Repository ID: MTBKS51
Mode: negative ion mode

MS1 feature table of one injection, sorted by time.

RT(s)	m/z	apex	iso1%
65	173.010	3.6e1	-
65	493.003	2.4e1	-
65	132.874	6.8e0	-
65	209.074	4.2e1	-
65	145.020	1.1e1	-
66	230.851	1.7e1	-
66	195.917	8.1e0	-
66	124.987	6.8e0	-
67	323.898	2.8e1	-
67	423.035	2.3e1	-
67	399.939	2.0e1	-
67	577.928	1.2e1	-
69	325.911	2.5e1	-
69	601.130	2.1e1	-
69	248.856	2.1e1	-
70	606.078	2.7e1	-
70	173.014	2.7e1	-
70	145.062	1.0e1	-
70	127.054	5.1e0	-
71	146.051	1.6e1	-
71	116.929	1.3e1	-
71	441.045	5.5e0	-
71	457.969	4.2e1	-
71	111.009	9.4e0	-
71	700.961	8.2e0	-
72	404.047	2.9e1	-
72	129.026	1.7e1	-
72	540.056	9.1e0	-
72	254.083	5.5e1	-
72	479.958	3.3e1	-
72	573.978	2.3e1	-
72	506.076	1.2e1	-
72	340.927	6.1e0	-
73	338.068	3.0e1	-
73	592.884	2.0e1	-
73	160.009	1.8e1	-
73	232.886	1.6e1	-
73	783.085	8.1e0	-
73	143.048	3.0e1	-
73	399.949	2.9e1	-
73	230.958	1.5e1	-
74	143.001	5.5e1	-
74	403.975	5.2e1	-
74	308.083	3.0e1	-
74	112.990	2.2e1	-
74	402.969	1.8e1	-
74	177.040	1.7e1	-
74	404.988	1.3e1	-
74	358.004	1.2e1	-
74	113.022	6.4e0	-
74	102.950	5.1e0	-
74	497.774	5.1e0	-
74	176.032	2.8e1	-
74	145.064	1.6e1	-
74	265.894	9.1e0	-
75	137.012	4.6e1	-
75	440.054	2.2e1	-
76	341.117	3.7e1	-
76	133.012	1.5e1	-
76	168.901	8.2e0	-
76	103.916	4.1e0	-
77	151.890	6.9e0	-
77	103.926	5.1e0	-
78	183.016	1.5e1	-
78	358.028	6.5e1	-
78	247.846	2.5e1	-
78	594.890	9.1e0	-
79	152.900	2.7e1	-
79	782.237	1.5e1	-
79	127.053	1.2e1	-
79	101.025	8.1e0	-
79	187.077	1.8e1	-
79	342.116	9.1e0	-
79	503.177	8.1e0	-
80	494.938	1.1e1	-
81	439.048	4.3e1	-
81	428.021	1.1e1	-
81	103.923	7.1e0	-
82	339.087	1.2e1	-
82	763.224	4.1e0	-
82	144.961	9.8e0	-
83	796.047	1.0e1	-
84	554.940	1.4e1	-
84	183.017	1.2e1	-
85	346.037	3.8e1	-
85	803.009	3.7e1	-
85	255.079	2.3e1	-
85	510.885	9.1e0	-
86	787.036	3.0e1	-
86	592.900	1.7e1	-
86	273.098	5.6e1	-
86	330.038	5.4e1	-
86	673.085	2.8e1	-
86	376.033	2.2e1	-
86	228.103	1.9e1	-
86	783.082	1.5e1	-
86	116.932	1.4e1	-
86	816.963	1.0e1	-
86	855.903	8.1e0	-
86	180.046	7.1e0	-
87	442.001	5.7e1	-
87	177.034	3.9e1	-
87	355.000	3.8e1	-
87	635.132	3.7e1	-
87	611.156	3.3e1	-
87	167.051	2.0e1	-
87	242.079	1.9e1	-
87	153.071	1.8e1	-
87	166.101	1.5e1	-
87	720.005	1.4e1	-
87	692.064	7.1e0	-
87	354.065	5.4e1	-
87	565.048	5.2e1	-
87	764.032	5.0e1	-
87	328.063	3.8e1	-
87	706.031	3.4e1	-
87	230.960	3.0e1	-
87	1012.121	2.8e1	-
87	665.082	2.7e1	-
87	356.998	2.7e1	-
87	1011.117	2.5e1	-
87	698.068	1.8e1	-
87	479.964	1.7e1	-
87	391.993	1.6e1	-
88	802.000	5.5e1	-
88	653.120	4.6e1	-
88	442.010	4.3e1	-
88	765.062	4.0e1	-
88	803.993	2.5e1	-
88	913.257	2.0e1	-
88	735.092	1.7e1	-
88	426.025	1.7e1	-
88	806.001	1.3e1	-
88	613.153	3.3e1	-
88	177.038	2.7e1	-
88	146.050	2.1e1	-
88	1007.123	1.2e1	-
89	330.042	4.8e1	-
89	135.059	3.3e1	-
89	406.046	2.0e1	-
89	766.052	1.8e1	-
89	197.059	1.6e1	-
89	422.022	1.3e1	-
89	185.054	1.0e1	-
89	1089.145	5.1e0	-
89	331.051	9.7e0	-
90	456.968	3.9e1	-
90	847.150	3.3e1	-
90	783.073	2.4e1	-
90	798.031	2.0e1	-
90	782.075	2.7e1	-
90	358.002	2.4e1	-
90	821.055	1.0e1	-
91	796.043	4.4e1	-
91	551.013	2.3e1	-
91	796.031	3.4e1	-
91	183.020	1.6e1	-
92	191.023	4.1e1	-
92	1182.175	1.6e1	-
92	814.012	9.1e0	-
92	638.039	2.3e1	-
92	612.153	1.4e1	-
93	760.075	3.2e1	-
93	662.112	2.1e1	-
93	912.039	4.2e1	-
93	1181.202	1.5e1	-
94	620.016	2.5e1	-
94	341.118	2.0e1	-
94	874.087	2.0e1	-
94	116.930	1.6e1	-
95	111.011	3.8e1	-
95	681.995	1.3e1	-
95	611.153	3.5e1	-
95	573.953	3.2e1	-
96	618.925	3.6e1	-
96	506.008	2.1e1	-
96	571.966	5.3e1	-
96	703.990	9.1e0	-
97	520.008	2.0e1	-
97	409.003	1.9e1	-
97	1348.123	1.3e1	-
97	566.059	1.3e1	-
97	683.983	1.2e1	-
97	536.966	4.1e1	-
97	928.012	3.6e1	-
97	1024.972	2.4e1	-
98	488.962	6.0e1	-
98	875.096	3.7e1	-
98	152.898	2.8e1	-
98	1364.064	2.6e1	-
98	1023.989	2.1e1	-
98	930.004	1.3e1	-
98	591.972	1.0e1	-
98	375.034	1.0e1	-
98	586.926	6.0e1	31
98	374.049	4.9e1	-
98	488.954	4.6e1	-
98	624.884	1.8e1	-
98	684.899	1.4e1	-
98	122.896	1.0e1	-
